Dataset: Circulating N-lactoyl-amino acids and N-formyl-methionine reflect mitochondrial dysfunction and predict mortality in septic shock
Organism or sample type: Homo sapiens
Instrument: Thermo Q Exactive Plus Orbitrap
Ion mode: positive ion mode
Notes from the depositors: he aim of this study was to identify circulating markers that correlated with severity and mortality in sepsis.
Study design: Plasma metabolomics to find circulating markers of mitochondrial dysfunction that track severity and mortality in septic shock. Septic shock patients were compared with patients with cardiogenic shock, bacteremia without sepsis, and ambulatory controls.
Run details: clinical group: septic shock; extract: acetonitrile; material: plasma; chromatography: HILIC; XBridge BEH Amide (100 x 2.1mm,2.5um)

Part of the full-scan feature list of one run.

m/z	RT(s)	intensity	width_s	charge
201.044	107	2.8e5	12	-
898.784	107	2.5e5	30	1
313.096	107	2.2e5	12	-
896.768	107	1.7e5	23	1
330.264	107	1.7e5	6	-
192.105	107	1.5e5	12	-
184.060	107	1.5e5	8	-
250.126	107	1.4e5	8	-
458.326	107	1.2e5	8	-
500.276	107	9.6e4	7	-
787.662	107	8.3e4	9	-
846.752	107	7.0e4	19	-
840.620	107	6.7e4	7	-
112.076	107	6.2e4	12	-
468.308	108	5.5e5	7	1
153.078	108	5.5e5	12	1
104.071	108	5.3e5	7	-
138.055	108	4.9e5	13	-
137.071	108	2.4e5	27	-
159.113	108	2.0e5	12	-
476.273	108	1.5e5	22	-
265.129	108	1.5e5	8	-
414.321	108	1.2e5	7	-
627.534	108	1.1e5	5	-
690.561	108	9.6e4	7	-
308.117	108	9.0e4	8	-
238.051	108	7.1e4	9	-
301.096	108	5.9e4	8	-
360.135	108	5.6e4	19	-
514.168	108	5.3e4	6	-
400.342	109	8.0e5	7	1
675.543	109	6.3e5	9	-
122.060	109	7.4e4	14	-
477.173	109	7.0e4	13	-
97.040	110	6.3e5	8	-
398.326	110	4.6e5	7	1
159.080	110	3.8e5	12	-
218.092	110	2.9e5	16	-
116.071	110	2.1e5	14	-
673.527	110	1.5e5	8	1
230.048	110	1.1e5	12	-
452.277	110	7.1e4	5	-
677.550	110	7.0e4	5	-
174.112	110	6.3e4	15	-
115.050	110	6.0e4	14	-
85.028	110	5.7e4	15	-
870.753	110	5.4e4	12	-
205.086	111	8.7e5	14	1
372.310	111	4.1e5	8	-
361.183	111	3.7e5	11	1
225.999	111	3.5e5	15	-
339.201	111	3.4e5	12	1
192.159	111	2.7e5	9	-
297.101	111	2.6e5	12	-
371.298	111	2.5e5	12	-
396.310	111	2.5e5	7	-
394.295	111	2.2e5	8	1
86.060	111	1.9e5	14	-
183.113	111	1.9e5	8	-
397.159	111	1.3e5	14	-
375.177	111	1.2e5	15	-
588.248	111	1.1e5	7	-
330.246	111	8.7e4	8	-
392.125	111	8.6e4	20	-
237.134	111	8.2e4	11	-
263.089	111	4.8e4	8	-
223.169	111	4.7e4	7	-
114.091	112	9.9e5	16	-
246.068	112	6.6e5	13	-
125.004	112	1.0e5	11	-
149.071	112	6.9e4	8	-
331.248	112	4.8e4	8	-
267.052	114	4.5e5	12	-
303.123	114	3.8e5	9	-
227.059	114	3.5e5	13	-
387.137	114	2.0e5	21	1
187.144	114	1.6e5	12	-
186.058	114	1.4e5	12	-
129.066	114	1.3e5	11	-
511.115	114	8.4e4	5	-
144.102	114	8.3e4	16	-
102.055	114	8.1e4	11	-
571.358	114	8.1e4	24	-
124.076	114	6.1e4	13	-
167.038	114	4.9e4	6	-
900.799	115	2.4e5	30	-
396.111	115	2.1e5	19	-
178.089	115	1.7e5	11	-
70.029	115	1.5e5	9	-
283.026	115	1.1e5	9	-
87.055	115	9.2e4	12	-
128.008	115	7.4e4	8	-
157.076	115	7.2e4	16	-
190.090	115	6.8e4	7	-
188.175	115	6.3e4	12	-
181.072	115	6.2e4	13	-
258.133	115	6.1e4	14	-
88.039	115	5.4e4	11	-
245.080	116	2.7e5	9	-
198.033	116	2.1e5	14	-
245.087	116	1.3e5	11	-
138.091	116	7.5e4	14	-
132.044	116	6.8e4	11	-
96.044	116	5.6e4	26	-
572.369	116	5.5e4	9	-
175.086	117	7.1e5	16	1
123.055	117	4.2e5	12	-
356.185	117	1.6e5	19	-
214.101	117	1.5e5	14	-
133.086	117	1.0e5	15	-
116.107	117	8.0e4	33	-
173.071	117	6.5e4	27	-
415.253	118	6.2e5	18	1
225.069	118	5.7e5	15	1
874.784	118	5.3e5	30	1
223.053	118	4.1e5	20	1
256.175	118	3.0e5	13	-
901.803	118	1.6e5	29	-
158.060	118	1.3e5	22	-
173.074	118	1.2e5	15	-
305.157	118	1.1e5	16	-
181.097	118	1.1e5	13	-
144.982	118	8.8e4	47	-
245.194	118	8.6e4	17	-
101.071	118	6.9e4	19	-
582.423	118	6.3e4	9	-
177.112	118	5.9e4	8	-
119.085	118	5.8e4	18	-
97.062	118	5.2e4	12	-
283.175	119	9.8e5	14	1
453.209	119	9.5e5	16	1
239.149	119	9.4e5	14	1
409.183	119	8.6e5	16	1
195.123	119	7.1e5	12	-
541.261	119	2.9e5	16	-
89.059	119	2.6e5	11	-
313.143	119	2.1e5	209	-
459.279	119	1.9e5	17	-
460.128	119	1.8e5	16	-
560.311	119	1.3e5	24	-
227.183	119	1.0e5	19	-
207.076	119	8.7e4	13	-
558.295	119	8.3e4	30	-
473.306	119	7.8e4	13	-
114.055	119	6.8e4	10	-
158.084	119	6.0e4	8	-
879.739	119	5.9e4	22	-
108.068	119	5.4e4	12	-
331.173	121	2.8e5	19	-
298.097	121	2.5e5	15	-
376.130	121	2.0e5	20	-
131.081	121	1.7e5	13	-
162.091	121	1.5e5	14	-
258.065	121	1.1e5	15	-
98.060	121	6.7e4	34	-
172.097	121	6.5e4	23	-
181.105	121	6.3e4	9	-
232.063	121	5.3e4	6	-
497.235	122	5.8e5	15	1
194.066	122	5.3e5	33	-
388.233	122	2.0e5	14	-
179.143	122	1.8e5	22	-
432.255	122	1.8e5	16	-
335.222	122	1.6e5	17	-
566.321	122	1.2e5	26	-
143.081	122	1.1e5	13	-
476.342	122	9.9e4	12	-
227.175	122	9.2e4	12	-
326.709	122	8.0e4	17	-
337.164	122	7.7e4	28	-
903.817	122	6.9e4	28	-
913.794	122	6.5e4	20	-
629.313	122	6.5e4	14	-
481.261	123	8.1e5	18	1
525.288	123	3.7e5	16	-
125.107	123	1.8e5	14	-
165.066	123	1.8e5	12	-
585.287	123	1.3e5	16	-
207.110	123	1.3e5	12	-
229.058	123	1.1e5	12	-
143.118	123	1.0e5	13	-
517.331	123	9.6e4	20	-
542.265	123	8.6e4	16	-
610.389	123	8.5e4	20	-
627.533	123	7.6e4	7	-
613.340	123	7.3e4	12	-
850.782	123	6.4e4	26	-
429.280	123	5.5e4	10	-
349.183	124	4.5e5	16	1
151.096	124	4.5e5	10	-
146.060	124	2.4e5	15	-
168.123	124	1.1e5	9	-
432.240	124	6.5e4	15	-
460.283	124	6.3e4	10	-
337.141	124	6.2e4	27	-
393.131	125	6.9e5	21	1
243.181	125	3.2e5	13	-
399.138	125	2.2e5	14	1
515.198	125	2.2e5	33	1
441.078	125	1.4e5	13	-
239.077	125	1.3e5	17	-
217.024	125	7.2e4	19	-
496.370	125	7.0e4	10	-
95.049	125	6.8e4	34	-
199.180	125	6.3e4	90	-
336.135	125	5.2e4	9	-
345.126	125	5.0e4	16	-
346.066	126	1.1e6	22	1
414.254	126	9.1e5	22	-
377.156	126	8.0e5	15	1
226.180	126	5.6e5	21	-
244.191	126	4.3e5	21	-
126.091	126	4.2e5	12	-
652.410	126	3.7e5	21	1
302.214	126	3.3e5	23	1
126.066	126	3.0e5	12	-
510.355	126	3.0e5	28	-
485.214	126	2.9e5	20	1
333.144	126	2.8e5	15	1
534.295	126	2.6e5	30	1
554.392	126	2.4e5	17	1
316.056	126	2.1e5	23	-
514.282	126	2.1e5	29	1
113.071	126	2.0e5	12	-
254.084	126	1.9e5	22	-
111.055	126	1.9e5	26	-
357.235	126	1.6e5	22	-
445.221	126	1.4e5	30	-
848.768	126	1.4e5	30	1
580.408	126	1.4e5	18	-
508.376	126	1.4e5	23	-
902.814	126	1.4e5	33	-
352.165	126	1.2e5	29	-
578.392	126	9.9e4	19	-
574.317	126	7.7e4	9	-
916.814	126	7.5e4	20	-
149.071	126	6.9e4	12	-
415.112	126	5.6e4	20	-
456.229	128	9.5e5	28	1
313.121	128	9.0e5	17	1
428.069	128	8.4e5	17	1
676.004	128	7.5e5	27	1
307.201	128	7.1e5	19	1
542.322	128	4.6e5	31	-
425.083	128	4.0e5	19	-
416.206	128	3.7e5	17	-
313.132	128	3.7e5	13	-
249.134	128	2.8e5	13	-
261.065	128	2.0e5	27	-
491.152	128	2.0e5	14	-
496.377	128	1.7e5	14	-
569.314	128	1.6e5	17	-
480.344	128	1.3e5	13	-
877.803	128	1.2e5	29	-
287.076	128	1.1e5	13	-
335.159	128	1.0e5	19	-
250.093	128	9.3e4	7	-
177.091	128	8.9e4	22	-
101.034	128	8.3e4	8	-
501.188	128	8.2e4	28	-
309.057	128	8.2e4	12	-
266.172	128	7.7e4	19	-
487.200	128	7.5e4	27	-
278.113	128	7.4e4	16	-
251.128	128	7.0e4	10	-
209.103	128	6.9e4	10	-
115.050	128	6.8e4	23	-
759.633	128	5.8e4	8	-
348.722	128	5.4e4	8	-
124.083	128	5.0e4	20	-
212.118	129	2.6e5	19	-
499.348	129	1.7e5	28	-
329.183	129	8.5e4	15	-
444.265	129	7.2e4	21	-
658.286	129	6.4e4	12	-
122.096	129	6.2e4	16	-
300.142	129	5.4e4	10	-
507.126	129	4.7e4	8	-
105.037	130	2.0e5	12	-
75.055	130	1.3e5	20	-
218.048	130	1.2e5	10	-
276.199	130	7.4e4	17	-
159.076	130	7.3e4	8	-
268.081	130	6.5e4	5	-
123.047	131	6.3e5	9	-
365.255	131	2.7e5	17	-
163.111	131	2.2e5	17	-
195.113	131	1.4e5	13	-
284.131	131	9.7e4	24	-
550.386	131	9.2e4	27	-
189.127	131	8.9e4	23	-
153.071	131	8.6e4	12	-
176.058	131	8.5e4	10	-
164.074	131	8.5e4	10	-
274.118	131	7.2e4	13	-
316.122	131	5.7e4	14	-
251.048	131	5.6e4	9	-
97.076	131	5.5e4	45	-
169.097	132	8.3e5	19	1
344.279	132	6.9e5	26	1
104.070	132	6.0e5	8	-
546.355	132	5.8e5	28	1
72.081	132	3.0e5	33	-
486.196	132	3.0e5	30	-
544.119	132	3.0e5	30	1
495.327	132	3.0e5	27	-
343.267	132	2.4e5	26	-
340.248	132	2.4e5	24	-
194.103	132	2.4e5	12	-
543.325	132	1.7e5	28	-
370.186	132	1.5e5	20	-
696.436	132	1.1e5	22	-
417.209	132	1.1e5	19	-
284.149	132	1.1e5	17	-
511.359	132	9.9e4	22	-
379.248	132	9.6e4	22	-
915.810	132	9.3e4	29	-
167.073	132	8.5e4	8	-
373.176	132	7.3e4	22	-
181.170	132	7.2e4	14	-
342.170	132	7.0e4	14	-
228.232	132	6.2e4	26	-
95.085	132	5.5e4	40	-
319.165	133	4.3e5	23	1
413.228	133	9.8e4	8	-
442.353	133	8.9e4	26	-
492.155	133	7.3e4	14	-
311.070	133	6.1e4	18	-
746.604	133	4.9e4	6	-
219.138	135	2.3e5	23	-
154.063	135	1.3e5	13	-
416.337	135	7.3e4	23	-
128.107	135	6.0e4	60	-
85.040	135	5.4e4	38	-
348.274	135	5.0e4	8	-
236.164	135	4.9e4	19	-
136.039	136	1.1e6	5	-
528.309	136	1.3e5	21	-
205.122	136	1.1e5	21	-
414.321	136	9.5e4	30	-
473.193	136	4.8e4	14	-
177.066	137	7.5e5	23	1
318.161	137	4.3e5	16	-
455.094	137	4.1e5	20	1
130.159	137	3.8e5	15	1
267.145	137	3.6e5	15	-
328.248	137	2.8e5	29	-
274.183	137	2.3e5	27	1
184.108	137	1.4e5	16	-
471.197	137	1.3e5	15	-
150.099	137	1.3e5	21	-
153.059	137	1.0e5	9	-
181.579	137	1.0e5	13	-
155.070	137	9.0e4	19	-
426.086	137	8.7e4	19	-
469.311	137	7.5e4	30	-
299.128	137	7.1e4	9	-
318.142	137	6.9e4	21	-
745.275	137	6.1e4	9	-
516.201	137	5.5e4	14	-
90.536	138	2.6e5	15	-
360.134	138	2.2e5	16	1
361.921	138	1.7e5	8	-
261.104	138	1.5e5	14	-
362.375	138	1.3e5	6	-
403.176	138	1.1e5	12	-
225.098	138	8.3e4	13	-
429.223	138	7.8e4	24	-
317.150	138	7.2e4	6	-
84.081	138	6.9e4	17	-
90.787	138	5.7e4	13	-
178.134	138	5.5e4	8	-
344.139	139	6.3e5	14	1
317.251	139	3.5e5	27	1
363.178	139	2.1e5	14	-
112.076	139	1.9e5	14	-
336.151	139	1.6e5	25	-
80.364	139	1.4e5	7	-
508.339	139	9.4e4	28	-
322.140	139	8.9e4	29	-
108.044	139	8.5e4	15	-
141.018	139	6.8e4	19	-
341.252	139	6.7e4	21	-
212.164	139	6.2e4	19	-
339.134	139	5.8e4	9	-
279.159	139	5.3e4	26	-
120.081	139	4.7e4	29	-
180.102	140	1.0e6	19	1
526.292	140	7.6e5	29	1
400.106	140	5.0e5	26	1
241.093	140	3.7e5	14	1
160.097	140	2.7e5	13	-
362.072	140	1.5e5	13	-
362.107	140	1.1e5	14	-
259.111	140	1.1e5	25	-
218.150	140	1.1e5	12	-
268.148	140	8.1e4	12	-
548.274	140	8.0e4	30	-
378.145	140	7.0e4	14	-
87.055	140	6.1e4	54	-
